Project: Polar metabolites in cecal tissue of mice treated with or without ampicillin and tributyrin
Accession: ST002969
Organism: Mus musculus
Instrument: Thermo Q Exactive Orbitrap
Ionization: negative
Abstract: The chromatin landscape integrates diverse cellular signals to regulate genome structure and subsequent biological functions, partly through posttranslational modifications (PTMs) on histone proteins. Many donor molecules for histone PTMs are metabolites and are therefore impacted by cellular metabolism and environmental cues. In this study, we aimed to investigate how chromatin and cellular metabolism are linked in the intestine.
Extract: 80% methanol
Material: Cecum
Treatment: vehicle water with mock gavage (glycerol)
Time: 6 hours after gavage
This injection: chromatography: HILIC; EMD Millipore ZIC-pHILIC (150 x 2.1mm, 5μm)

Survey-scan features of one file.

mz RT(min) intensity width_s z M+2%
869.518 2.47 1.3e5 14 1 -
845.518 2.47 1.3e5 13 1 -
593.371 2.47 1.2e5 14 - -
455.175 2.47 9.4e4 11 - -
567.264 2.47 7.7e4 16 - -
463.328 2.47 6.6e4 9 - -
481.211 2.47 5.2e4 7 - -
60.977 2.50 1.1e5 30 - -
114.936 2.50 7.0e4 7 - -
227.165 2.50 6.3e4 11 - -
150.067 2.50 6.1e4 12 - -
193.124 2.50 5.4e4 7 - -
229.144 2.50 4.9e4 9 - -
193.087 2.50 4.1e4 16 - -
778.573 2.50 3.7e5 20 - -
806.500 2.50 2.7e5 20 - -
873.548 2.50 2.4e5 18 1 -
849.549 2.50 2.4e5 23 - -
866.592 2.50 1.2e5 16 - -
592.365 2.50 1.2e5 16 - -
805.488 2.50 9.6e4 7 - -
729.530 2.50 5.8e4 9 - -
213.150 2.53 1.2e5 16 - -
61.009 2.53 8.1e4 7 - -
291.145 2.53 8.0e4 11 - -
237.150 2.53 7.2e4 13 - -
260.096 2.53 6.8e4 14 - -
207.070 2.53 5.7e4 7 - -
325.129 2.53 5.0e4 14 - -
236.079 2.53 4.6e4 13 - -
256.101 2.53 4.6e4 7 - -
211.084 2.53 3.7e4 27 - -
842.593 2.53 2.0e5 25 1 -
821.520 2.53 1.7e5 20 - -
449.276 2.53 1.2e5 16 - -
469.332 2.53 9.0e4 20 - -
783.504 2.53 8.7e4 18 - -
732.564 2.53 7.8e4 16 - -
451.285 2.53 7.6e4 11 - -
535.274 2.53 6.4e4 9 - -
475.343 2.53 3.5e4 14 - -
253.145 2.56 1.9e5 13 1 -
60.978 2.56 1.1e5 7 - -
387.025 2.56 7.8e4 13 - -
421.942 2.56 5.2e4 9 - -
871.592 2.56 1.4e5 18 - -
694.431 2.56 1.2e5 20 1 -
759.503 2.56 1.1e5 13 - -
819.504 2.56 6.2e4 7 - -
853.645 2.56 5.5e4 20 - -
484.120 2.56 4.3e4 11 - -
715.545 2.56 3.4e4 9 - -
313.239 2.59 2.3e5 25 1 -
173.118 2.59 1.6e5 9 - -
169.123 2.59 1.2e5 13 - -
135.945 2.59 8.1e4 41 - -
249.032 2.59 6.1e4 7 - -
209.155 2.59 3.4e4 7 - -
782.500 2.59 2.0e5 18 - -
470.299 2.59 1.8e5 27 - -
515.304 2.59 7.2e4 14 - -
850.522 2.59 4.8e4 14 - -
623.453 2.59 4.7e4 14 - -
65.998 2.62 3.3e5 11 - -
91.030 2.62 3.1e5 23 - -
315.254 2.62 2.0e5 20 1 -
133.052 2.62 1.9e5 20 - -
215.129 2.62 1.8e5 11 1 -
136.052 2.62 1.8e5 14 - -
69.009 2.62 1.4e5 16 - -
66.010 2.62 1.3e5 11 - -
96.057 2.62 1.3e5 20 - -
138.067 2.62 1.3e5 23 - -
134.072 2.62 1.1e5 20 - -
93.009 2.62 9.7e4 9 - -
81.046 2.62 9.2e4 22 - -
98.036 2.62 6.8e4 22 - -
94.005 2.62 6.8e4 16 - -
144.057 2.62 6.5e4 20 - -
67.030 2.62 6.3e4 18 - -
175.063 2.62 6.0e4 22 - -
149.047 2.62 5.1e4 23 - -
80.026 2.62 5.1e4 9 - -
100.004 2.62 4.4e4 22 - -
100.041 2.62 3.8e4 18 - -
113.036 2.62 3.7e4 23 - -
138.031 2.62 3.5e4 18 - -
162.079 2.62 3.5e4 18 - -
758.499 2.62 2.7e5 20 - -
856.663 2.62 1.7e5 20 - -
858.679 2.62 1.4e5 21 - -
627.154 2.62 1.0e5 16 - -
871.656 2.62 1.0e5 18 1 -
506.357 2.62 8.5e4 22 - -
744.520 2.62 8.5e4 16 - -
501.305 2.62 8.2e4 13 - -
648.425 2.62 7.7e4 20 1 -
801.613 2.62 7.2e4 16 - -
858.619 2.62 7.0e4 11 - -
829.644 2.62 5.8e4 18 - -
